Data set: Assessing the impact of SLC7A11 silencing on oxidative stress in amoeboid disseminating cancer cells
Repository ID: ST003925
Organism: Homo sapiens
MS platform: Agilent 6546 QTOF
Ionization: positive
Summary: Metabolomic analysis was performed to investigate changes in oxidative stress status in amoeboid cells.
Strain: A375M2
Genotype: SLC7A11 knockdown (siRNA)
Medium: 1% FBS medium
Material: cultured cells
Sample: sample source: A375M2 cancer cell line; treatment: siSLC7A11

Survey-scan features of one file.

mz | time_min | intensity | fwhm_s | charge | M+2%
218.939 | 1.69 | 2.2e4 | 102 | - | -
200.928 | 1.69 | 9.5e3 | 112 | - | -
632.786 | 1.69 | 8.1e3 | 88 | - | -
824.712 | 1.69 | 5.4e3 | 41 | - | -
923.012 | 1.69 | 5.0e3 | 7 | - | -
978.693 | 1.71 | 5.7e3 | 61 | - | -
414.840 | 1.74 | 9.9e3 | 143 | - | -
824.723 | 1.76 | 4.8e3 | 11 | - | -
818.699 | 1.89 | 5.5e3 | 86 | - | -
420.855 | 1.89 | 5.0e3 | 99 | - | -
410.817 | 1.91 | 9.6e3 | 102 | - | -
824.712 | 1.92 | 5.4e3 | 49 | - | -
218.889 | 1.94 | 1.2e4 | 73 | - | -
786.766 | 1.94 | 5.4e3 | 46 | - | -
314.878 | 1.97 | 5.5e3 | 64 | - | -
185.892 | 1.97 | 4.8e3 | 48 | - | -
802.741 | 1.99 | 4.9e3 | 5 | - | -
590.805 | 2.06 | 5.2e3 | 6 | - | -
626.770 | 2.12 | 9.6e3 | 89 | - | -
414.850 | 2.12 | 4.6e3 | 18 | - | -
198.962 | 2.14 | 5.8e3 | 60 | - | -
406.852 | 2.17 | 8.6e3 | 67 | - | -
321.871 | 2.17 | 5.9e3 | 49 | - | -
588.843 | 2.17 | 4.7e3 | 5 | - | -
396.899 | 2.19 | 8.0e3 | 10 | - | -
332.857 | 2.19 | 4.5e3 | 31 | - | -
246.933 | 2.21 | 1.3e4 | 130 | - | -
228.923 | 2.21 | 4.7e3 | 109 | - | -
230.889 | 2.24 | 1.3e4 | 64 | - | -
394.850 | 2.24 | 8.4e3 | 101 | - | -
252.865 | 2.24 | 6.6e3 | 62 | - | -
236.909 | 2.26 | 6.6e3 | 49 | - | -
444.799 | 2.27 | 8.0e3 | 60 | - | -
278.905 | 2.29 | 7.6e3 | 93 | - | -
212.879 | 2.31 | 9.5e3 | 60 | - | -
654.768 | 2.31 | 6.0e3 | 64 | - | -
224.885 | 2.32 | 7.8e3 | 50 | - | -
394.841 | 2.32 | 5.2e3 | 15 | - | -
271.915 | 2.32 | 4.8e3 | 53 | - | -
214.927 | 2.34 | 2.1e4 | 74 | - | -
414.842 | 2.36 | 8.2e3 | 17 | - | -
215.921 | 2.39 | 5.7e3 | 23 | - | -
242.916 | 2.41 | 1.0e4 | 63 | - | -
298.869 | 2.42 | 1.5e4 | 68 | - | -
456.826 | 2.42 | 1.1e4 | 64 | - | -
302.891 | 2.42 | 9.5e3 | 70 | - | -
376.903 | 2.42 | 5.6e3 | 6 | - | -
126.936 | 2.46 | 1.0e4 | 60 | - | -
434.843 | 2.47 | 2.0e4 | 87 | - | -
450.810 | 2.47 | 1.1e4 | 74 | - | -
670.735 | 2.47 | 4.7e3 | 23 | - | -
196.916 | 2.49 | 1.5e4 | 18 | - | -
572.858 | 2.49 | 4.9e3 | 40 | - | -
252.872 | 2.49 | 4.5e3 | 40 | - | -
233.890 | 2.51 | 8.0e3 | 61 | - | -
642.737 | 2.51 | 6.8e3 | 68 | - | -
320.851 | 2.51 | 5.7e3 | 47 | - | -
478.808 | 2.51 | 4.5e3 | 40 | - | -
394.853 | 2.52 | 6.6e3 | 11 | - | -
264.898 | 2.52 | 5.2e3 | 35 | - | -
117.931 | 2.57 | 1.4e4 | 76 | - | -
394.839 | 2.57 | 4.9e3 | 17 | - | -
648.752 | 2.61 | 6.8e3 | 70 | - | -
959.960 | 2.61 | 5.9e3 | 36 | 1 | -
258.881 | 2.62 | 8.8e3 | 57 | - | -
764.790 | 2.62 | 5.0e3 | 9 | - | -
174.877 | 2.64 | 5.6e3 | 52 | - | -
326.867 | 2.64 | 4.6e3 | 33 | - | -
410.818 | 2.66 | 7.6e3 | 5 | - | -
304.885 | 2.67 | 6.2e3 | 57 | - | -
109.942 | 2.71 | 1.5e4 | 6 | - | -
118.947 | 2.71 | 1.2e4 | 11 | - | -
418.866 | 2.71 | 7.5e3 | 11 | - | -
414.847 | 2.71 | 5.7e3 | 8 | - | -
610.781 | 2.71 | 5.5e3 | 5 | - | -
305.894 | 2.71 | 5.1e3 | 6 | 1 | -
413.850 | 2.71 | 4.6e3 | 19 | - | -
324.868 | 2.71 | 4.6e3 | 4 | - | -
282.892 | 2.72 | 1.8e4 | 6 | - | -
375.904 | 2.72 | 8.7e3 | 13 | - | -
217.913 | 2.72 | 6.0e3 | 6 | - | -
208.908 | 2.72 | 5.6e3 | 6 | - | -
162.919 | 2.76 | 9.2e3 | 12 | 1 | -
464.846 | 2.76 | 8.6e3 | 11 | - | -
221.956 | 2.76 | 7.8e3 | 12 | - | -
103.943 | 2.76 | 6.3e3 | 11 | - | -
298.901 | 2.76 | 4.9e3 | 9 | - | -
396.885 | 2.77 | 1.3e4 | 13 | 1 | 26
572.836 | 2.77 | 8.6e3 | 11 | 1 | 62
300.876 | 2.77 | 5.1e3 | 11 | 1 | -
465.848 | 2.77 | 4.5e3 | 11 | - | -
266.926 | 2.79 | 1.7e4 | 14 | - | -
130.948 | 2.79 | 1.1e4 | 12 | - | -
418.855 | 2.79 | 9.0e3 | 12 | 1 | -
356.891 | 2.79 | 8.5e3 | 15 | 1 | 30
200.929 | 2.79 | 7.2e3 | 10 | - | -
286.922 | 2.79 | 5.2e3 | 7 | - | -
161.926 | 2.79 | 4.6e3 | 9 | - | -
144.946 | 2.81 | 1.0e4 | 10 | - | -
297.906 | 2.81 | 9.3e3 | 11 | 2 | -
594.806 | 2.81 | 6.7e3 | 11 | 1 | 73
378.862 | 2.81 | 6.7e3 | 11 | - | -
190.933 | 2.81 | 6.5e3 | 10 | - | -
344.097 | 2.81 | 5.2e3 | 9 | - | -
118.974 | 2.81 | 4.6e3 | 12 | - | -
100.963 | 2.82 | 1.9e4 | 13 | - | -
220.909 | 2.82 | 1.1e4 | 11 | - | -
244.945 | 2.82 | 9.6e3 | 13 | 1 | -
309.889 | 2.82 | 7.0e3 | 11 | 2 | -
418.842 | 2.82 | 6.7e3 | 12 | - | -
298.905 | 2.82 | 5.2e3 | 10 | - | -
202.911 | 2.82 | 5.0e3 | 11 | - | -
209.925 | 2.84 | 2.1e4 | 10 | 2 | -
189.935 | 2.84 | 1.3e4 | 11 | 2 | -
307.941 | 2.84 | 1.3e4 | 11 | 1 | 45
308.891 | 2.84 | 1.1e4 | 10 | 2 | -
180.938 | 2.84 | 1.1e4 | 12 | 1 | 21
216.950 | 2.84 | 9.0e3 | 11 | - | -
131.471 | 2.84 | 8.5e3 | 10 | - | -
124.961 | 2.84 | 6.5e3 | 10 | - | -
143.969 | 2.84 | 6.3e3 | 10 | - | -
102.951 | 2.84 | 5.7e3 | 11 | - | -
299.886 | 2.84 | 5.1e3 | 10 | - | -
407.856 | 2.84 | 4.9e3 | 10 | 2 | -
114.954 | 2.84 | 4.8e3 | 10 | - | -
335.889 | 2.84 | 4.8e3 | 5 | - | -
111.957 | 2.86 | 1.6e4 | 11 | - | -
200.919 | 2.86 | 1.4e4 | 11 | - | -
111.459 | 2.86 | 1.4e4 | 12 | - | -
120.953 | 2.86 | 1.4e4 | 13 | - | -
111.009 | 2.86 | 1.2e4 | 11 | - | -
220.921 | 2.86 | 1.2e4 | 14 | - | -
101.953 | 2.86 | 1.1e4 | 10 | - | -
286.914 | 2.86 | 1.1e4 | 11 | - | -
210.923 | 2.86 | 1.0e4 | 11 | - | -
288.897 | 2.86 | 7.9e3 | 11 | - | -
104.940 | 2.86 | 7.6e3 | 11 | - | -
115.956 | 2.86 | 7.1e3 | 9 | - | -
119.964 | 2.86 | 6.1e3 | 10 | - | -
334.889 | 2.86 | 5.8e3 | 11 | - | -
243.911 | 2.86 | 5.5e3 | 10 | - | -
145.945 | 2.86 | 4.8e3 | 10 | - | -
184.959 | 2.87 | 1.9e4 | 9 | 1 | -
183.963 | 2.87 | 1.7e4 | 10 | - | -
108.962 | 2.87 | 1.7e4 | 9 | - | -
112.006 | 2.87 | 1.4e4 | 11 | - | -
138.972 | 2.87 | 1.0e4 | 6 | - | -
145.446 | 2.87 | 7.0e3 | 5 | - | -
201.918 | 2.87 | 6.7e3 | 11 | - | -
142.922 | 2.87 | 5.0e3 | 9 | - | -
288.909 | 2.89 | 1.1e4 | 13 | 1 | -
334.901 | 2.89 | 6.3e3 | 13 | - | -
222.888 | 2.89 | 6.2e3 | 3 | - | -
310.890 | 2.91 | 1.0e4 | 5 | 1 | -
144.101 | 2.91 | 6.1e3 | 6 | - | -
224.905 | 2.91 | 4.5e3 | 8 | - | -
428.929 | 2.92 | 1.0e4 | 4 | - | -
496.912 | 2.92 | 1.0e4 | 4 | - | -
332.873 | 2.92 | 9.6e3 | 6 | - | -
400.859 | 2.92 | 7.6e3 | 6 | - | -
356.907 | 2.92 | 6.1e3 | 5 | - | -
126.127 | 2.92 | 5.6e3 | 7 | - | -
204.956 | 2.92 | 5.5e3 | 5 | - | -
218.185 | 2.92 | 5.2e3 | 9 | - | -
272.943 | 2.94 | 2.1e4 | 4 | 1 | 13
164.920 | 2.94 | 1.8e4 | 4 | - | -
468.848 | 2.94 | 1.0e4 | 5 | - | -
408.918 | 2.94 | 1.0e4 | 5 | - | -
816.839 | 2.94 | 8.4e3 | 4 | 1 | -
672.810 | 2.94 | 8.0e3 | 5 | - | -
340.930 | 2.94 | 7.3e3 | 5 | - | -
604.823 | 2.94 | 7.2e3 | 5 | - | -
263.145 | 2.94 | 6.4e3 | 6 | - | -
288.919 | 2.94 | 6.2e3 | 6 | - | -
544.892 | 2.94 | 6.1e3 | 5 | - | -
790.840 | 2.94 | 6.0e3 | 4 | - | -
424.891 | 2.94 | 5.3e3 | 4 | - | -
476.905 | 2.94 | 5.0e3 | 4 | - | -
708.816 | 2.94 | 4.6e3 | 5 | - | -
264.898 | 2.96 | 2.3e4 | 7 | - | -
808.785 | 2.96 | 8.9e3 | 5 | - | -
332.884 | 2.96 | 8.6e3 | 5 | - | -
740.798 | 2.96 | 8.6e3 | 5 | 1 | -
748.852 | 2.96 | 8.3e3 | 4 | - | -
786.818 | 2.96 | 7.6e3 | 5 | - | -
680.865 | 2.96 | 7.2e3 | 5 | - | -
884.824 | 2.96 | 6.9e3 | 4 | - | -
876.771 | 2.96 | 6.9e3 | 5 | - | -
952.818 | 2.96 | 6.2e3 | 4 | - | -
536.836 | 2.96 | 6.2e3 | 5 | - | -
944.755 | 2.96 | 6.1e3 | 4 | - | -
162.950 | 2.96 | 5.1e3 | 5 | - | -
422.854 | 2.97 | 2.2e4 | 5 | - | -
694.802 | 2.97 | 2.2e4 | 4 | - | -
626.815 | 2.97 | 1.9e4 | 5 | - | -
906.820 | 2.97 | 1.9e4 | 5 | 1 | -
762.789 | 2.97 | 1.8e4 | 4 | - | -
830.778 | 2.97 | 1.7e4 | 4 | - | -
558.828 | 2.97 | 1.7e4 | 5 | - | -
974.807 | 2.97 | 1.5e4 | 4 | - | -
898.764 | 2.97 | 1.5e4 | 3 | - | -
1042.793 | 2.97 | 1.2e4 | 4 | - | -
966.751 | 2.97 | 1.0e4 | 5 | - | -
1034.739 | 2.97 | 9.8e3 | 3 | - | -
718.834 | 2.97 | 7.2e3 | 5 | - | -
294.937 | 2.97 | 6.6e3 | 5 | - | -
106.950 | 2.97 | 6.3e3 | 5 | - | -
778.755 | 2.97 | 6.0e3 | 3 | - | -
1110.780 | 2.97 | 5.7e3 | 4 | - | -
846.748 | 2.97 | 5.6e3 | 5 | - | -
514.871 | 2.97 | 5.5e3 | 5 | - | -
582.857 | 2.97 | 5.2e3 | 5 | - | -
280.872 | 2.97 | 5.1e3 | 8 | - | -
922.801 | 2.97 | 4.9e3 | 4 | - | -
302.853 | 2.97 | 4.9e3 | 4 | - | -
710.773 | 2.97 | 4.9e3 | 4 | - | -
354.880 | 2.97 | 4.5e3 | 4 | - | -
866.783 | 2.99 | 9.2e3 | 3 | - | -
526.847 | 3.01 | 2.0e4 | 4 | - | -
396.837 | 3.01 | 8.6e3 | 6 | - | -
202.885 | 3.01 | 5.2e3 | 6 | - | -
328.851 | 3.02 | 1.8e4 | 4 | - | -
288.859 | 3.02 | 1.7e4 | 4 | - | -
306.870 | 3.02 | 1.4e4 | 4 | - | -
180.903 | 3.02 | 7.7e3 | 5 | - | -
244.869 | 3.04 | 9.1e3 | 4 | - | -
256.820 | 3.16 | 6.4e3 | 6 | - | -
254.822 | 3.16 | 4.5e3 | 6 | - | -
191.039 | 3.19 | 2.0e4 | 5 | 1 | -
338.049 | 3.19 | 7.9e3 | 5 | - | -
206.054 | 3.19 | 6.4e3 | 14 | - | -
296.065 | 3.21 | 1.7e4 | 6 | 1 | 10
515.211 | 3.21 | 1.0e4 | 4 | - | -
180.903 | 3.21 | 6.8e3 | 16 | - | -
441.175 | 3.21 | 4.9e3 | 4 | - | -
164.028 | 3.23 | 1.1e4 | 6 | - | -
405.021 | 3.26 | 1.8e4 | 5 | 1 | -
271.964 | 3.26 | 1.3e4 | 7 | - | -
383.039 | 3.26 | 1.2e4 | 5 | 1 | -
311.981 | 3.26 | 5.9e3 | 4 | - | -
273.961 | 3.26 | 5.5e3 | 6 | - | -
205.067 | 3.26 | 5.0e3 | 6 | - | -
453.923 | 3.26 | 5.0e3 | 7 | - | -
333.964 | 3.28 | 1.7e4 | 7 | - | -
355.945 | 3.28 | 1.3e4 | 7 | 1 | -
142.947 | 3.28 | 1.1e4 | 12 | - | -
170.042 | 3.28 | 9.9e3 | 4 | - | -
102.054 | 3.28 | 9.5e3 | 6 | - | -
524.979 | 3.28 | 9.5e3 | 5 | 1 | -
596.039 | 3.28 | 5.6e3 | 4 | - | -
546.961 | 3.28 | 5.6e3 | 5 | - | -
229.979 | 3.28 | 5.3e3 | 6 | - | -
203.052 | 3.29 | 1.6e4 | 9 | 1 | -
246.180 | 3.29 | 8.8e3 | 6 | - | -
140.068 | 3.29 | 4.5e3 | 6 | - | -
399.142 | 3.31 | 7.3e3 | 7 | 1 | -
674.032 | 3.33 | 1.9e4 | 5 | 1 | 8
793.988 | 3.33 | 7.3e3 | 6 | 1 | -
731.993 | 3.33 | 4.7e3 | 4 | - | -
652.050 | 3.34 | 2.4e4 | 5 | 1 | -
630.068 | 3.34 | 1.5e4 | 6 | 1 | -
426.989 | 3.34 | 1.4e4 | 6 | 1 | -
119.060 | 3.34 | 1.3e4 | 7 | - | -
204.086 | 3.34 | 7.8e3 | 6 | - | -
125.046 | 3.36 | 1.1e4 | 6 | - | -
108.044 | 3.36 | 5.4e3 | 6 | - | -
110.059 | 3.38 | 7.1e3 | 8 | - | -
314.083 | 3.39 | 2.3e4 | 5 | 1 | -
292.101 | 3.39 | 8.5e3 | 6 | - | -
474.033 | 3.39 | 6.5e3 | 6 | - | -
365.104 | 3.39 | 4.9e3 | 9 | - | -
274.091 | 3.41 | 1.0e4 | 5 | - | -
113.029 | 3.43 | 1.3e4 | 5 | - | -
280.897 | 3.43 | 9.2e3 | 10 | - | -
671.920 | 3.43 | 6.2e3 | 9 | - | -
348.068 | 3.43 | 6.0e3 | 6 | - | -
921.998 | 3.43 | 5.2e3 | 5 | - | -
1080.938 | 3.44 | 1.5e4 | 4 | 1 | -
1058.956 | 3.44 | 1.5e4 | 4 | 1 | 15
1036.976 | 3.44 | 1.3e4 | 5 | 1 | -
129.065 | 3.44 | 1.2e4 | 4 | - | -
727.927 | 3.44 | 1.2e4 | 6 | 1 | -
693.904 | 3.44 | 1.0e4 | 8 | 1 | -
749.908 | 3.44 | 8.9e3 | 7 | 1 | -
771.891 | 3.44 | 7.8e3 | 8 | 1 | -
671.922 | 3.44 | 7.7e3 | 7 | - | -
1102.920 | 3.44 | 7.6e3 | 6 | 1 | -
252.143 | 3.44 | 7.6e3 | 6 | - | -
416.910 | 3.44 | 6.4e3 | 8 | - | -
302.879 | 3.44 | 6.3e3 | 10 | - | -
394.929 | 3.44 | 6.1e3 | 11 | - | -
376.918 | 3.44 | 5.5e3 | 8 | - | -
687.889 | 3.44 | 4.7e3 | 7 | - | -
567.933 | 3.46 | 1.6e4 | 11 | 1 | -
545.950 | 3.46 | 1.5e4 | 11 | 1 | -
715.886 | 3.46 | 1.1e4 | 9 | 1 | -
1124.902 | 3.46 | 8.9e3 | 5 | 1 | -
653.886 | 3.46 | 7.6e3 | 8 | - | -
611.901 | 3.46 | 4.8e3 | 6 | - | -
398.900 | 3.46 | 4.7e3 | 6 | - | -
589.916 | 3.48 | 1.2e4 | 9 | - | -
115.050 | 3.48 | 1.2e4 | 5 | - | -
683.033 | 3.48 | 9.4e3 | 4 | - | -
705.014 | 3.48 | 7.1e3 | 4 | - | -
661.050 | 3.48 | 5.2e3 | 5 | - | -
176.040 | 3.49 | 1.7e4 | 4 | - | -
170.032 | 3.49 | 1.5e4 | 4 | - | -
263.145 | 3.49 | 1.2e4 | 4 | - | -
793.871 | 3.49 | 4.8e3 | 9 | - | -
568.182 | 3.53 | 1.7e4 | 5 | 1 | -
730.232 | 3.53 | 6.1e3 | 7 | 1 | -
110.060 | 3.53 | 6.0e3 | 7 | - | -
335.093 | 3.54 | 2.2e4 | 5 | 1 | -
343.233 | 3.54 | 1.6e4 | 5 | - | -
368.021 | 3.54 | 1.5e4 | 5 | - | -
141.065 | 3.54 | 1.4e4 | 4 | - | -
110.071 | 3.54 | 1.2e4 | 5 | - | -
200.931 | 3.54 | 1.1e4 | 5 | - | -
357.248 | 3.54 | 9.8e3 | 6 | 1 | -
272.227 | 3.54 | 8.9e3 | 8 | - | -
119.035 | 3.54 | 8.2e3 | 6 | - | -
250.092 | 3.54 | 7.9e3 | 5 | - | -
444.030 | 3.54 | 7.4e3 | 4 | - | -
324.057 | 3.54 | 6.3e3 | 4 | - | -
155.117 | 3.54 | 6.1e3 | 6 | - | -
296.952 | 3.54 | 5.7e3 | 5 | - | -
314.963 | 3.54 | 5.1e3 | 4 | - | -
589.940 | 3.56 | 2.4e4 | 9 | 1 | -
619.164 | 3.56 | 2.1e4 | 5 | 1 | -
272.159 | 3.56 | 1.9e4 | 8 | 1 | -
152.056 | 3.56 | 1.8e4 | 6 | - | -
523.996 | 3.56 | 1.7e4 | 7 | 1 | -
313.222 | 3.56 | 1.2e4 | 5 | 1 | -
314.083 | 3.56 | 1.0e4 | 5 | - | -
493.980 | 3.56 | 9.9e3 | 6 | - | -
524.055 | 3.56 | 9.6e3 | 4 | - | -
281.123 | 3.56 | 9.5e3 | 6 | - | -
150.077 | 3.56 | 9.5e3 | 4 | - | -
170.117 | 3.56 | 9.0e3 | 4 | - | -
862.059 | 3.56 | 9.0e3 | 5 | 1 | -
465.982 | 3.56 | 9.0e3 | 6 | 3 | -
561.942 | 3.56 | 8.9e3 | 13 | - | -
828.034 | 3.56 | 8.6e3 | 5 | 1 | -
466.011 | 3.56 | 8.5e3 | 4 | - | -
884.039 | 3.56 | 8.1e3 | 5 | 1 | -
766.035 | 3.56 | 8.0e3 | 5 | - | -
370.051 | 3.56 | 7.9e3 | 6 | - | -
101.059 | 3.56 | 7.7e3 | 4 | - | -
487.991 | 3.56 | 7.4e3 | 6 | - | -
806.053 | 3.56 | 7.1e3 | 5 | - | -
293.193 | 3.56 | 6.4e3 | 7 | - | -
167.091 | 3.56 | 6.4e3 | 6 | - | -
252.170 | 3.56 | 6.3e3 | 6 | - | -
371.227 | 3.56 | 6.3e3 | 4 | - | -
100.075 | 3.56 | 6.3e3 | 5 | - | -
100.112 | 3.56 | 6.0e3 | 4 | - | -
178.085 | 3.56 | 5.7e3 | 5 | - | -
608.010 | 3.56 | 5.4e3 | 4 | - | -
906.020 | 3.56 | 5.4e3 | 5 | - | -
405.207 | 3.56 | 5.2e3 | 5 | - | -
294.141 | 3.56 | 5.1e3 | 8 | - | -
565.964 | 3.56 | 5.0e3 | 6 | - | -
702.065 | 3.56 | 4.9e3 | 4 | - | -
568.016 | 3.56 | 4.9e3 | 6 | - | -
102.054 | 3.56 | 4.8e3 | 7 | - | -
487.965 | 3.56 | 4.6e3 | 6 | - | -
350.251 | 3.56 | 4.5e3 | 5 | - | -
641.146 | 3.58 | 1.8e4 | 5 | 1 | 14
611.922 | 3.58 | 9.8e3 | 11 | - | -
158.117 | 3.58 | 7.7e3 | 6 | - | -
605.907 | 3.58 | 5.9e3 | 13 | - | -
235.118 | 3.58 | 5.3e3 | 4 | - | -
465.316 | 3.59 | 1.8e4 | 6 | 1 | -
150.054 | 3.59 | 1.7e4 | 6 | - | -
214.154 | 3.59 | 1.1e4 | 6 | - | -
524.190 | 3.59 | 1.1e4 | 9 | - | -
583.925 | 3.59 | 9.9e3 | 15 | 1 | -
129.077 | 3.59 | 4.7e3 | 8 | - | -
209.128 | 3.61 | 1.6e4 | 9 | 1 | -
169.096 | 3.61 | 1.2e4 | 6 | - | -
102.127 | 3.61 | 1.1e4 | 6 | - | -
102.091 | 3.61 | 1.0e4 | 5 | - | -
115.122 | 3.61 | 6.0e3 | 7 | - | -
316.122 | 3.61 | 5.0e3 | 7 | - | -
362.874 | 3.63 | 9.5e3 | 17 | - | -
229.154 | 3.64 | 1.5e4 | 6 | - | -
314.206 | 3.64 | 9.4e3 | 8 | 1 | -
264.898 | 3.66 | 1.7e4 | 32 | - | -
162.049 | 3.66 | 6.5e3 | 16 | - | -
122.059 | 3.66 | 5.3e3 | 13 | - | -
330.201 | 3.66 | 4.9e3 | 6 | - | -
258.890 | 3.66 | 4.7e3 | 32 | - | -
106.064 | 3.68 | 1.6e4 | 9 | 1 | -
200.974 | 3.68 | 9.4e3 | 11 | - | -
123.067 | 3.68 | 9.3e3 | 8 | - | -
248.148 | 3.68 | 8.4e3 | 8 | - | -
384.856 | 3.68 | 5.5e3 | 17 | - | -
242.926 | 3.68 | 5.1e3 | 7 | - | -
107.072 | 3.69 | 5.6e3 | 5 | - | -
212.974 | 3.69 | 4.9e3 | 13 | - | -
